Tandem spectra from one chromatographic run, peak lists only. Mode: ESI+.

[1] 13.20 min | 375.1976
[67.0545,27]; [83.0484,62]; [95.0500,100]; [96.0539,16]; [133.0982,14]; [175.1440,16]; [175.1655,24]; [191.1444,19]; [201.1274,42]; [256.0250,14];
[293.1934,19]; [297.1913,14]; [302.1831,25]; [315.1936,55]

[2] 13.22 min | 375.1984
[67.0556,12]; [83.0486,84]; [95.0488,100]; [96.0508,9]; [111.0455,8]; [113.0940,14]; [133.1041,9]; [191.1425,19]; [201.1300,46]; [202.1320,9];
[292.2064,12]; [302.1849,12]; [315.1956,27]; [316.1933,9]

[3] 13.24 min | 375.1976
[67.0535,24]; [83.0489,67]; [95.0496,100]; [95.0835,10]; [113.0953,13]; [133.0994,10]; [173.1291,10]; [177.1253,10]; [191.1439,28]; [201.1248,53];
[231.1377,8]; [269.1858,12]; [297.1829,12]; [315.1950,25]

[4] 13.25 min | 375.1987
[67.0544,15]; [83.0480,76]; [95.0494,100]; [119.0854,13]; [121.1005,10]; [133.1013,13]; [173.0959,9]; [173.1300,12]; [175.1435,11]; [191.1451,15];
[201.1252,68]; [202.1283,15]; [315.1960,32]; [316.1989,11]

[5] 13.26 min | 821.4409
[113.0961,22]; [281.1692,10]; [297.1764,41]; [298.1822,11]; [309.1654,20]; [315.1908,24]; [333.2124,22]; [334.2039,13]; [357.2045,14]; [375.2141,100];
[376.2205,27]; [393.2221,64]; [394.2301,16]; [395.2412,8]

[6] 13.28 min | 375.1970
[67.0533,20]; [83.0492,49]; [95.0496,100]; [113.0990,11]; [121.1166,9]; [135.0788,10]; [173.1335,12]; [191.1423,24]; [201.1256,42]; [202.1309,14];
[219.1343,10]; [293.1914,10]; [297.1888,11]; [315.2015,21]

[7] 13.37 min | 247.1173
[81.0363,6]; [83.0488,100]; [84.0496,5]; [95.0137,24]; [109.0630,9]; [151.0751,16]

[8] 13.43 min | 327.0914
[73.0099,7]; [78.9664,8]; [83.0481,85]; [87.0257,47]; [95.0129,32]; [115.0219,100]; [116.0223,6]; [121.0128,55]; [135.0301,7]; [145.0659,10];
[147.0791,25]; [163.0250,41]; [173.0597,48]; [191.0727,8]

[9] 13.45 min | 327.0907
[73.0092,10]; [78.9658,11]; [83.0485,100]; [84.0522,8]; [87.0255,43]; [95.0120,52]; [115.0215,92]; [121.0139,52]; [145.0646,16]; [147.0801,26];
[163.0247,38]; [163.0764,7]; [173.0587,44]; [191.0670,8]

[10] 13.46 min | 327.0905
[73.0093,13]; [78.9668,8]; [83.0484,91]; [87.0252,46]; [95.0134,33]; [115.0220,100]; [121.0142,49]; [135.0296,9]; [145.0637,13]; [147.0789,21];
[163.0238,41]; [163.0735,9]; [173.0585,43]; [191.0703,12]

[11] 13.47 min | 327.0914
[73.0106,16]; [78.9670,13]; [83.0491,87]; [87.0261,47]; [95.0123,44]; [115.0213,100]; [116.0261,8]; [121.0139,59]; [135.0283,10]; [145.0613,15];
[147.0785,23]; [163.0240,37]; [163.0776,6]; [173.0583,48]

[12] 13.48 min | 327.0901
[73.0105,12]; [78.9663,12]; [83.0492,97]; [87.0254,47]; [95.0127,54]; [115.0207,100]; [116.0221,13]; [121.0144,60]; [129.0721,7]; [145.0649,21];
[147.0809,22]; [163.0245,40]; [173.0587,58]; [191.0711,7]

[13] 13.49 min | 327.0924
[73.0093,9]; [83.0487,100]; [87.0262,45]; [89.0214,6]; [95.0128,36]; [115.0207,61]; [117.0673,6]; [121.0136,37]; [145.0655,20]; [147.0819,20];
[163.0233,32]; [163.0752,8]; [173.0586,66]; [174.0692,7]

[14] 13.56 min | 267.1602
[79.0555,12]; [83.0874,8]; [91.0547,17]; [93.0685,9]; [95.0853,19]; [105.0725,54]; [107.0850,11]; [109.0996,16]; [119.0863,19]; [123.1128,9];
[133.1011,15]; [147.1167,100]; [161.1347,16]; [203.1774,19]

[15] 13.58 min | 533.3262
[81.0702,7]; [83.0484,7]; [105.0672,13]; [109.0976,4]; [147.1174,77]; [148.1187,15]; [161.1299,12]; [203.1787,100]; [204.1835,14]; [356.1429,5]

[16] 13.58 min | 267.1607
[69.0683,10]; [81.0704,8]; [91.0547,12]; [95.0859,17]; [105.0698,36]; [107.0876,15]; [109.1000,13]; [119.0864,19]; [133.0987,11]; [147.1164,100];
[148.1194,12]; [161.1346,8]; [203.1770,14]; [204.1786,8]

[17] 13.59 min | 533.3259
[107.0861,5]; [119.0836,4]; [147.1162,96]; [148.1227,10]; [203.1786,100]; [204.1831,13]

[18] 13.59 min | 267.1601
[67.0544,6]; [81.0703,12]; [91.0547,14]; [93.0681,10]; [95.0857,22]; [105.0720,37]; [107.0868,5]; [109.1038,11]; [119.0840,23]; [121.0996,12];
[133.1000,15]; [147.1175,100]; [148.1204,12]; [203.1769,17]

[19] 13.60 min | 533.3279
[81.0700,7]; [105.0680,5]; [109.0977,5]; [147.1163,100]; [148.1182,11]; [161.1334,4]; [203.1788,100]; [204.1843,16]

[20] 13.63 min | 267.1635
[79.0538,4]; [81.0676,13]; [91.0546,7]; [93.0699,6]; [95.0858,12]; [105.0684,30]; [107.0851,6]; [109.1008,6]; [119.0861,13]; [133.1016,9];
[147.1167,100]; [148.1195,9]; [161.1313,6]; [203.1770,14]

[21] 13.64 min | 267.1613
[69.0674,6]; [81.0699,10]; [91.0548,13]; [93.0697,8]; [95.0850,15]; [105.0695,35]; [107.0857,9]; [109.1019,7]; [119.0857,15]; [133.1017,11];
[147.1169,100]; [148.1197,14]; [161.1333,6]; [203.1799,13]

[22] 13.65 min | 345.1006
[83.0478,26]; [107.0484,5]; [121.0132,13]; [125.0615,24]; [135.1053,5]; [163.0818,6]; [167.0704,100]; [168.0840,7]; [191.0712,15]

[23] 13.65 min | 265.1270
[81.0701,6]; [91.0554,10]; [95.0853,11]; [105.0683,28]; [107.0874,8]; [109.1005,8]; [119.0866,15]; [121.1002,5]; [133.1017,7]; [135.1180,5];
[147.1163,100]; [148.1158,7]; [161.1308,6]; [203.1798,10]

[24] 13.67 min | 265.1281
[79.0550,6]; [81.0689,12]; [83.0484,6]; [91.0562,8]; [93.0691,5]; [95.0858,9]; [105.0698,34]; [107.0850,10]; [109.0998,7]; [119.0860,14];
[133.1019,7]; [147.1172,100]; [167.0739,7]; [203.1779,14]

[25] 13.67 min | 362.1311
[79.0476,4]; [83.0471,9]; [121.0102,4]; [125.0583,16]; [126.0714,4]; [163.0820,5]; [167.0699,100]; [168.0732,8]; [191.0700,12]; [247.1290,4]

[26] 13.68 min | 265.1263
[67.0549,6]; [69.0736,6]; [81.0678,9]; [83.0482,9]; [91.0545,9]; [95.0850,8]; [105.0702,29]; [107.0867,7]; [109.0997,6]; [119.0840,15];
[123.1179,6]; [133.0972,8]; [147.1152,100]; [203.1768,18]

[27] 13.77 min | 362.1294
[81.0731,4]; [83.0486,7]; [121.0628,8]; [125.0602,25]; [167.0712,100]; [167.1278,5]; [168.0740,11]; [305.2289,4]

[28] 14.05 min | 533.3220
[107.0845,7]; [109.1030,6]; [147.1167,11]; [175.1481,6]; [203.1783,100]; [204.1837,19]

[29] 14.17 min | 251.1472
[81.0320,9]; [81.0658,12]; [83.0470,12]; [85.0646,100]; [86.0688,9]; [91.0577,5]; [93.0713,6]; [95.0113,8]; [103.0538,5]; [105.0698,17];
[109.0683,8]; [123.0780,7]; [133.0662,40]; [151.0753,35]

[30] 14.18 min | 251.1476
[57.0691,4]; [81.0338,12]; [81.0737,10]; [83.0476,8]; [85.0641,100]; [105.0699,21]; [106.0723,11]; [109.0640,12]; [123.0766,10]; [133.0642,38];
[151.0760,62]; [177.1074,4]

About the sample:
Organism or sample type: Eremophila macgillivrayi
Instrument: micrOTOF-Q II
Study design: Leaf extracts of 291 species and subspecies of the plant tribe Myoporeae, mainly Eremophila, were profiled by untargeted LC-MS/MS to build a molecular network of chemical diversity. Samples are grouped by phylogenetic clade, leaf traits, pollination, distribution and traditional use. Pooled QC samples are included.
Material: leaf extract
Phylogenetic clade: h
Setting: eremean
Dataset: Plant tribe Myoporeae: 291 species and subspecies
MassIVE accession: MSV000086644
